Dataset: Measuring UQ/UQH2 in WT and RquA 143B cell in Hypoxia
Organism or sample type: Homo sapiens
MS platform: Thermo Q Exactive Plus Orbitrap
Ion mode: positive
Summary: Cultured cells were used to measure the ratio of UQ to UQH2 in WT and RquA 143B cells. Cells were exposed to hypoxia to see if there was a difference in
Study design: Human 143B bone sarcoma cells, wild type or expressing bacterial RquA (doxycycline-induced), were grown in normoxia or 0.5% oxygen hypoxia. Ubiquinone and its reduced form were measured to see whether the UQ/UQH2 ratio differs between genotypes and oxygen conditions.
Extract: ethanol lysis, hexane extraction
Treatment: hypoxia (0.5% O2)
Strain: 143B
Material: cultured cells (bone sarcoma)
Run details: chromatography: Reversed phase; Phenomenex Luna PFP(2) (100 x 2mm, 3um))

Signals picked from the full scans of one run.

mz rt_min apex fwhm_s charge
685.911 0.44 7.8e4 2 -
739.440 0.44 1.8e5 3 -
782.466 0.44 1.7e5 3 1
761.468 0.44 1.6e5 3 -
652.871 0.44 9.7e4 3 -
842.688 0.44 9.6e4 2 -
608.847 0.44 8.2e4 3 -
728.537 0.44 7.4e4 12 -
761.966 0.44 5.4e4 2 -
765.599 0.44 4.3e4 2 -
663.895 0.44 8.6e4 3 1
620.867 0.44 3.5e4 2 -
641.880 0.45 1.0e5 3 2
777.654 0.45 7.1e4 5 -
870.522 0.45 5.4e4 3 -
707.919 0.45 4.3e4 3 -
828.515 0.45 3.8e4 1 -
699.403 0.45 3.5e4 1 -
620.373 0.45 7.4e4 3 1
865.647 0.45 6.4e4 1 -
718.911 0.45 5.0e4 1 -
675.388 0.45 6.2e4 5 -
635.372 0.45 3.9e4 3 -
848.508 0.45 5.0e4 1 -
863.648 0.45 4.6e4 1 -
630.857 0.45 9.4e4 3 2
740.549 0.46 8.7e4 1 1
619.867 0.46 1.0e5 3 -
831.570 0.46 7.1e4 15 -
826.660 0.46 1.7e5 4 -
842.682 0.46 1.4e5 3 -
930.545 0.46 1.2e5 3 1
861.633 0.46 1.1e5 3 -
636.494 0.46 1.1e5 16 1
886.502 0.46 9.2e4 2 -
920.711 0.46 6.8e4 6 -
642.383 0.46 5.6e4 2 -
868.676 0.46 6.4e4 7 -
662.515 0.46 3.5e4 7 -
631.623 0.47 1.3e5 1 -
657.381 0.47 4.2e4 3 -
804.995 0.47 6.5e4 1 -
842.497 0.47 5.6e4 3 -
878.700 0.47 4.7e4 4 -
847.650 0.47 4.6e4 2 -
866.671 0.47 1.3e5 3 -
974.579 0.47 1.2e5 3 -
717.558 0.47 9.0e4 7 -
777.656 0.47 8.6e4 6 -
846.658 0.47 7.9e4 3 -
912.537 0.47 7.7e4 2 1
886.522 0.47 6.8e4 2 -
779.565 0.47 6.5e4 4 -
609.523 0.47 5.0e4 15 -
679.407 0.47 4.4e4 3 -
710.414 0.47 3.8e4 2 -
869.684 0.47 3.7e4 2 -
827.685 0.47 1.1e5 4 -
865.654 0.47 9.2e4 4 -
830.694 0.47 5.0e4 1 -
868.512 0.47 1.3e5 2 1
843.732 0.47 8.5e4 2 -
631.358 0.47 8.2e4 1 1
640.637 0.47 8.1e4 2 1
634.645 0.47 7.7e4 1 -
890.664 0.47 7.6e4 4 -
600.606 0.47 7.2e4 3 -
642.655 0.47 6.1e4 1 -
702.536 0.47 5.0e4 2 -
628.618 0.47 4.9e4 2 -
698.441 0.47 4.6e4 1 -
781.442 0.48 1.4e5 1 -
760.355 0.48 9.6e4 3 -
741.473 0.48 8.4e4 0 -
828.515 0.48 6.0e4 1 -
626.618 0.48 4.6e4 2 -
666.380 0.48 3.5e4 1 -
864.660 0.48 1.8e5 7 1
829.688 0.48 1.1e5 9 -
760.879 0.48 7.0e4 2 -
854.695 0.48 6.6e4 5 -
888.564 0.48 6.4e4 1 -
804.675 0.48 6.4e4 4 -
991.676 0.48 6.3e4 1 -
635.380 0.48 5.6e4 1 -
747.887 0.48 5.2e4 2 -
622.368 0.48 4.2e4 1 -
863.639 0.48 6.6e4 2 -
601.607 0.48 3.9e4 2 -
846.649 0.48 7.6e4 2 -
610.390 0.49 7.5e4 1 -
826.672 0.49 1.4e5 4 -
929.683 0.49 6.9e4 1 -
975.624 0.49 5.8e4 2 -
613.343 0.49 1.4e5 1 1
609.307 0.49 1.2e5 1 -
657.370 0.49 9.7e4 2 -
625.283 0.49 6.8e4 1 -
602.523 0.49 3.7e4 3 -
943.654 0.49 8.7e4 3 1
902.566 0.50 6.1e4 6 -
880.587 0.50 5.6e4 4 -
885.554 0.50 4.9e4 6 -
917.638 0.50 4.5e4 2 -
850.487 0.50 4.2e4 1 -
848.664 0.50 1.3e5 2 -
629.539 0.50 6.9e4 2 -
851.684 0.50 6.7e4 2 -
631.622 0.50 4.6e4 3 -
854.699 0.51 4.7e4 4 -
872.706 0.51 4.0e4 5 -
857.583 0.51 3.6e4 3 -
941.492 0.51 3.4e4 4 -
888.558 0.51 1.1e5 9 -
846.518 0.51 5.5e4 2 -
781.053 0.51 4.8e4 2 -
805.562 0.51 4.2e4 2 -
911.559 0.51 4.2e4 3 -
842.697 0.51 9.5e4 1 -
848.499 0.51 4.8e4 3 1
890.665 0.51 4.6e4 2 -
863.645 0.51 3.9e4 2 -
881.590 0.51 3.8e4 1 -
865.649 0.52 5.4e4 2 -
741.550 0.52 5.3e4 3 -
653.548 0.52 5.0e4 15 -
715.543 0.52 4.2e4 3 -
761.480 0.52 8.4e4 3 -
804.557 0.52 5.2e4 3 -
888.546 0.53 9.6e4 1 -
861.639 0.53 6.4e4 1 -
889.573 0.53 4.4e4 2 -
648.467 0.53 3.5e4 1 -
626.522 0.53 3.6e4 10 -
846.651 0.53 5.0e4 3 -
906.590 0.53 5.1e4 9 -
848.652 0.54 1.2e5 2 1
760.359 0.54 1.1e5 1 1
827.685 0.54 7.5e4 1 -
717.564 0.54 6.2e4 2 -
851.491 0.54 4.2e4 2 -
851.671 0.54 6.1e4 1 -
740.544 0.54 9.0e4 1 -
779.568 0.54 4.4e4 1 -
861.620 0.54 4.3e4 2 -
863.669 0.55 3.9e4 1 -
611.608 0.55 3.9e4 1 -
746.373 0.55 3.5e4 3 -
827.698 0.55 5.5e4 1 -
755.551 0.55 5.5e4 2 -
905.595 0.55 1.2e5 11 -
629.541 0.55 7.4e4 11 -
877.665 0.55 4.0e4 1 -
854.487 0.55 3.9e4 1 -
850.483 0.55 8.3e4 4 -
841.727 0.55 6.7e4 1 -
853.473 0.55 5.2e4 2 -
889.572 0.56 4.4e4 2 -
910.542 0.56 5.1e4 4 -
680.490 0.58 9.0e4 2 1
863.511 0.58 4.2e4 1 -
962.595 0.58 3.9e4 4 -
909.550 0.58 7.2e4 9 -
731.612 0.59 1.5e5 1 -
717.560 0.59 4.1e4 1 -
862.507 0.59 3.6e4 3 -
911.559 0.59 3.6e4 6 -
680.500 0.60 5.4e4 1 -
842.703 0.60 4.1e4 2 -
791.548 0.60 9.6e4 3 -
606.545 0.60 6.6e4 11 -
902.561 0.60 4.9e4 2 -
850.493 0.60 5.4e4 6 -
852.702 0.60 7.2e4 2 -
808.580 0.61 1.7e5 1 -
603.058 0.61 4.2e4 3 -
856.596 0.61 4.6e4 3 -
889.557 0.61 4.3e4 4 -
854.539 0.61 3.9e4 2 -
791.570 0.61 9.1e4 7 -
849.513 0.61 4.0e4 3 -
844.542 0.61 3.7e4 3 -
860.500 0.62 4.3e4 3 -
841.724 0.62 7.0e4 3 -
876.537 0.62 4.9e4 4 1
805.563 0.62 4.0e4 3 -
939.596 0.62 5.4e4 3 2
617.736 0.62 4.1e4 3 -
849.653 0.62 3.5e4 4 -
853.044 0.62 6.6e4 2 1
863.529 0.62 4.3e4 2 -
779.565 0.62 5.4e4 4 -
860.619 0.63 6.6e4 4 -
717.561 0.63 4.2e4 3 -
903.569 0.63 3.9e4 5 -
786.994 0.63 9.2e4 1 -
631.635 0.63 5.4e4 3 -
961.591 0.63 4.6e4 4 -
843.721 0.63 4.4e4 2 -
787.987 0.63 4.1e4 3 -
603.391 0.63 4.0e4 2 -
897.078 0.63 4.0e4 3 -
910.552 0.63 3.5e4 3 -
895.569 0.63 1.6e5 3 2
917.582 0.63 9.9e4 3 2
831.558 0.63 6.9e4 4 -
857.566 0.63 3.5e4 1 -
632.743 0.63 3.5e4 2 -
809.018 0.64 1.0e5 3 -
809.991 0.64 5.1e4 1 -
743.962 0.64 6.8e4 2 2
765.960 0.64 5.1e4 1 -
618.068 0.64 3.7e4 3 3
721.937 0.64 6.2e4 2 1
746.384 0.64 5.1e4 1 -
699.463 0.64 3.7e4 2 -
760.361 0.64 1.3e5 5 -
764.987 0.64 9.6e4 2 -
742.981 0.64 9.5e4 3 -
865.651 0.64 4.5e4 2 -
710.956 0.65 3.9e4 2 2
808.582 0.65 1.8e5 1 -
720.952 0.65 8.5e4 2 -
755.564 0.65 5.9e4 3 -
699.933 0.65 5.3e4 3 1
732.969 0.65 3.5e4 3 -
604.536 0.65 5.3e4 1 -
764.605 0.65 1.1e5 4 -
760.469 0.65 1.8e5 1 -
777.547 0.65 1.4e5 9 -
853.690 0.65 6.0e4 5 -
631.632 0.65 5.8e4 1 -
804.560 0.65 4.0e4 6 -
764.999 0.65 3.7e4 1 -
722.459 0.65 3.5e4 2 -
654.932 0.66 6.4e4 3 -
849.654 0.66 4.8e4 2 -
846.515 0.66 4.4e4 3 -
698.959 0.66 8.1e4 3 -
866.684 0.66 6.0e4 4 -
644.912 0.66 5.2e4 3 2
688.939 0.66 4.5e4 3 -
666.929 0.66 4.3e4 3 -
888.547 0.66 7.6e4 1 -
677.921 0.66 4.5e4 3 -
846.654 0.66 3.8e4 5 -
861.629 0.67 4.4e4 2 -
676.942 0.67 8.0e4 3 -
720.965 0.67 4.8e4 1 -
682.433 0.67 4.5e4 4 2
866.659 0.67 5.5e4 1 -
765.600 0.67 4.5e4 1 -
843.714 0.67 4.5e4 1 -
777.657 0.67 4.3e4 3 -
760.876 0.67 8.6e4 5 -
655.907 0.67 5.3e4 2 2
755.550 0.67 5.3e4 2 -
660.414 0.67 3.6e4 4 -
667.427 0.67 3.5e4 4 -
862.653 0.67 7.5e4 5 -
647.458 0.68 1.2e5 1 1
606.554 0.68 4.9e4 1 -
664.458 0.68 1.2e5 2 1
829.541 0.68 4.0e4 1 -
645.411 0.68 4.0e4 2 -
822.034 0.68 5.7e4 1 -
851.507 0.69 3.7e4 2 -
807.606 0.69 1.2e5 2 -
791.623 0.69 8.8e4 5 -
861.506 0.69 4.6e4 4 -
878.536 0.69 3.5e4 2 -
746.378 0.69 3.5e4 3 -
680.510 0.69 6.9e4 7 -
851.680 0.69 5.2e4 5 -
844.688 0.69 1.2e5 7 -
852.687 0.69 1.2e5 7 1
910.090 0.69 9.2e4 2 -
804.540 0.69 5.9e4 1 -
788.055 0.69 5.0e4 3 -
774.065 0.69 4.8e4 2 -
717.557 0.69 4.2e4 3 -
760.059 0.69 3.9e4 4 -
795.068 0.69 3.6e4 2 -
888.564 0.70 1.4e5 4 -
773.070 0.70 5.4e4 6 -
781.056 0.70 5.4e4 3 1
953.605 0.70 3.9e4 2 -
872.547 0.70 3.9e4 8 -
902.557 0.70 3.7e4 2 -
796.053 0.70 3.6e4 2 -
852.500 0.70 3.6e4 1 -
911.562 0.70 3.5e4 3 -
841.720 0.70 8.8e4 6 -
931.606 0.70 8.0e4 3 2
860.504 0.70 6.0e4 4 -
765.590 0.70 4.9e4 1 -
866.675 0.70 4.4e4 1 -
892.678 0.70 3.6e4 7 -
638.407 0.70 3.4e4 4 -
801.046 0.70 4.2e4 2 -
888.078 0.70 1.2e5 3 -
767.058 0.70 3.9e4 3 -
830.561 0.71 9.8e4 4 -
827.694 0.71 7.4e4 6 -
734.301 0.71 5.1e4 8 -
880.587 0.71 4.9e4 5 -
763.999 0.71 3.8e4 1 -
866.059 0.71 1.6e5 3 1
760.361 0.71 1.5e5 3 1
760.302 0.71 1.3e5 8 1
779.560 0.71 8.1e4 5 2
606.544 0.71 5.9e4 1 -
889.085 0.71 3.8e4 1 -
868.678 0.71 3.7e4 6 -
876.528 0.71 3.7e4 2 -
761.042 0.71 3.5e4 6 -
865.540 0.71 1.6e5 3 -
764.612 0.71 1.6e5 5 -
842.707 0.71 7.9e4 2 1
629.546 0.71 5.6e4 2 -
906.587 0.71 4.8e4 4 -
849.651 0.71 4.4e4 1 -
894.693 0.71 3.7e4 2 -
840.661 0.71 1.6e5 8 -
909.574 0.71 1.2e5 2 1
848.667 0.71 1.1e5 8 1
862.649 0.71 9.8e4 2 -
760.877 0.71 7.8e4 2 -
831.570 0.71 5.3e4 4 -
804.551 0.71 5.2e4 1 -
823.046 0.71 4.0e4 2 -
867.666 0.71 3.7e4 3 -
920.714 0.71 3.7e4 1 -
760.218 0.71 4.5e4 14 -
821.528 0.72 1.6e5 2 2
827.683 0.72 6.0e4 2 -
615.626 0.72 1.7e5 4 -
799.525 0.72 1.6e5 2 2
755.490 0.72 1.3e5 2 2
844.702 0.72 9.9e4 1 -
765.590 0.72 4.5e4 1 -
777.527 0.72 1.4e5 2 -
861.625 0.72 4.3e4 2 -
778.002 0.72 1.5e5 2 -
866.672 0.72 5.9e4 1 -
868.043 0.72 5.4e4 2 -
689.456 0.72 5.1e4 2 2
801.060 0.72 4.2e4 1 -
796.070 0.72 3.8e4 1 -
733.988 0.73 9.6e4 2 -
711.472 0.73 7.5e4 2 2
859.587 0.73 5.6e4 1 -
807.579 0.73 1.6e5 3 -
846.026 0.73 9.6e4 2 1
892.697 0.73 5.4e4 1 -
772.078 0.73 3.7e4 3 -
727.550 0.73 1.5e5 8 -
856.586 0.73 1.5e5 3 -
868.531 0.73 7.1e4 2 -
861.641 0.73 6.3e4 2 -
784.076 0.73 5.6e4 2 -
933.564 0.73 5.5e4 1 -
630.625 0.73 5.5e4 1 -
808.079 0.73 4.2e4 2 -
776.079 0.73 1.2e5 2 1
779.976 0.73 1.1e5 1 -
824.001 0.73 1.0e5 2 -
770.060 0.73 9.8e4 2 -
797.088 0.73 7.8e4 2 -
789.081 0.73 5.6e4 2 -
810.102 0.73 4.9e4 4 -
783.084 0.74 1.1e5 2 -
796.085 0.74 7.1e4 1 -
790.087 0.74 7.0e4 2 -
947.572 0.74 4.4e4 1 -
912.543 0.74 4.9e4 2 -
870.528 0.74 4.4e4 2 -
858.601 0.74 1.4e5 5 -
715.547 0.74 1.4e5 4 -
860.633 0.74 1.3e5 4 -
801.988 0.74 1.1e5 2 -
893.522 0.74 8.6e4 1 -
817.564 0.74 8.5e4 2 -
839.668 0.74 8.0e4 3 -
901.565 0.74 7.3e4 3 -
763.059 0.74 6.5e4 4 -
846.517 0.74 6.3e4 1 -
884.580 0.74 5.5e4 1 -
874.531 0.74 4.9e4 2 -
701.499 0.74 4.8e4 2 -
976.505 0.74 3.5e4 3 -
728.521 0.74 1.4e5 5 1
844.621 0.74 1.1e5 3 -
826.516 0.74 9.4e4 2 1
857.582 0.74 8.5e4 4 -
907.517 0.74 8.5e4 1 -
826.990 0.74 6.1e4 2 -
607.965 0.74 4.0e4 3 -
780.989 0.74 3.9e4 2 -
970.544 0.74 3.8e4 3 -
